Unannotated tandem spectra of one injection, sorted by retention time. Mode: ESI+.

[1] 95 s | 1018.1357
+++ above 33% of base peak: 1018.135 | ++ 8-33%: 496.342 | + below 8%: 522.358, 184.074, 497.342, 478.327, 770.470, 955.508, 104.109, 510.360, 1014.876, 523.353, 985.545, 941.505

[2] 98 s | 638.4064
+++ above 33% of base peak: 638.401 | ++ 8-33%: 184.074, 534.285, 580.363 | + below 8%: 496.338, 478.260, 578.324, 419.182, 578.265, 124.999, 580.407

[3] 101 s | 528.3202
+++ above 33% of base peak: 528.323 | ++ 8-33%: 469.291, 104.108 | + below 8%: 478.332, 504.347, 498.781, 339.290, 387.292, 526.635, 162.948, 240.103, 313.276, 445.278, 445.207

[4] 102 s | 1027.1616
+++ above 33% of base peak: 1027.159, 1014.657, 518.322, 1013.657 | ++ 8-33%: 544.342, 519.332, 459.242, 485.267, 1013.703, 532.353 | + below 8%: 545.332, 1014.760, 460.249, 522.337

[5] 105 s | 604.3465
+++ above 33% of base peak: 604.345, 546.354 | ++ 8-33%: 544.330 | + below 8%: 104.109, 184.075, 519.327, 266.066, 587.401, 393.257, 552.325, 518.314, 221.015, 545.283, 485.265

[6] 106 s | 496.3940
+++ above 33% of base peak: 184.074, 478.331 | ++ 8-33%: 104.108 | + below 8%: 125.001, 313.276, 86.098

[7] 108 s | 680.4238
+++ above 33% of base peak: 622.374 | ++ 8-33%: 184.073, 620.322

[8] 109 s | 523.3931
+++ above 33% of base peak: 184.074, 505.349 | ++ 8-33%: 185.076, 104.108 | + below 8%: 125.000, 105.111, 340.294, 521.696, 86.098, 446.276

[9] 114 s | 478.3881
+++ above 33% of base peak: 478.389, 88.114 | + below 8%: 461.277, 337.278, 443.354, 100.113, 312.988

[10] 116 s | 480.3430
+++ above 33% of base peak: 480.344 | ++ 8-33%: 281.052, 223.064, 297.085, 207.033, 463.131 | + below 8%: 355.074, 371.100, 339.292, 184.073, 445.122, 181.026, 149.044, 104.110

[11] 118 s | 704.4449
+++ above 33% of base peak: 704.447 | ++ 8-33%: 184.073, 646.409 | + below 8%: 532.341, 645.335, 510.355, 516.360, 632.383

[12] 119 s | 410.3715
+++ above 33% of base peak: 410.372 | ++ 8-33%: 59.064, 393.264, 393.339, 309.134, 393.290 | + below 8%: 350.226, 251.153, 375.244, 369.224, 57.072, 88.119, 88.109, 100.119

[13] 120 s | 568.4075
+++ above 33% of base peak: 510.356 | ++ 8-33%: 568.409, 184.074 | + below 8%: 492.346

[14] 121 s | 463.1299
+++ above 33% of base peak: 281.052, 223.062, 297.084, 355.070, 207.033 | ++ 8-33%: 445.126, 88.115, 266.996, 265.019, 371.101, 446.115 | + below 8%: 341.008, 269.987, 429.089

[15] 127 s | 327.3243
+++ above 33% of base peak: 98.985, 174.994, 251.003 | ++ 8-33%: 215.027, 152.062, 309.269, 153.068, 251.054, 310.175, 95.088 | + below 8%: 100.112, 296.918, 309.286, 109.100

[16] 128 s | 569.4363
+++ above 33% of base peak: 511.360 | ++ 8-33%: 184.075, 510.362, 493.347, 468.158, 510.276 | + below 8%: 551.339, 510.257, 104.110, 185.075, 409.240, 466.234

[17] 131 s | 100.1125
+++ above 33% of base peak: 55.057, 100.114, 83.087 | + below 8%: 53.043

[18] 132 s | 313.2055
+++ above 33% of base peak: 295.194 | ++ 8-33%: 149.023, 91.054, 313.209 | + below 8%: 205.085

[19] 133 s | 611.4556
+++ above 33% of base peak: 295.195, 551.435 | ++ 8-33%: 524.373 | + below 8%: 184.073, 355.218, 611.458

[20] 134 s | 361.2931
+++ above 33% of base peak: 361.294, 301.212 | + below 8%: 163.077, 240.987, 119.085, 344.161, 260.161, 301.074, 241.273, 120.089, 287.264, 99.066

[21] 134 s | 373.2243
+++ above 33% of base peak: 338.276, 295.193, 264.241, 356.284, 246.234 | ++ 8-33%: 356.110, 263.242, 284.268, 81.071, 271.947, 355.224, 164.151, 245.223, 150.133

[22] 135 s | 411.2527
+++ above 33% of base peak: 310.172 | ++ 8-33%: 308.154, 411.258 | + below 8%: 351.193, 295.199, 351.200, 370.236

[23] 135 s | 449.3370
+++ above 33% of base peak: 449.340, 59.064 | + below 8%: 391.229, 391.368, 265.131, 366.221, 321.247

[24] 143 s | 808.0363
+++ above 33% of base peak: 546.353 | ++ 8-33%: 487.280, 808.034, 547.354

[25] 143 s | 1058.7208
+++ above 33% of base peak: 1058.721 | ++ 8-33%: 1047.733 | + below 8%: 524.372, 546.353, 1048.741, 797.032, 1055.329, 506.363, 538.377, 184.074

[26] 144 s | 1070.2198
+++ above 33% of base peak: 546.353, 1070.211, 547.355 | ++ 8-33%: 487.278 | + below 8%: 488.284

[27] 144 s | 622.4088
+++ above 33% of base peak: 622.405, 184.073 | ++ 8-33%: 562.321, 506.292, 459.220 | + below 8%: 104.107, 447.216, 503.245, 162.947, 323.226, 510.770

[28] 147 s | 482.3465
+++ above 33% of base peak: 341.307 | ++ 8-33%: 464.314, 310.312 | + below 8%: 421.273

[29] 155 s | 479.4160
+++ above 33% of base peak: 88.113 | ++ 8-33%: 89.117

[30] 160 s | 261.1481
+++ above 33% of base peak: 98.976, 99.980, 140.002 | ++ 8-33%: 141.003, 158.997, 160.038, 159.033, 201.029, 160.004, 201.064, 220.097, 141.051 | + below 8%: 141.041, 220.056

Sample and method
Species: Mus musculus
Material: plasma
Genotype: db/m
Health: control
Enos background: +/+
Title: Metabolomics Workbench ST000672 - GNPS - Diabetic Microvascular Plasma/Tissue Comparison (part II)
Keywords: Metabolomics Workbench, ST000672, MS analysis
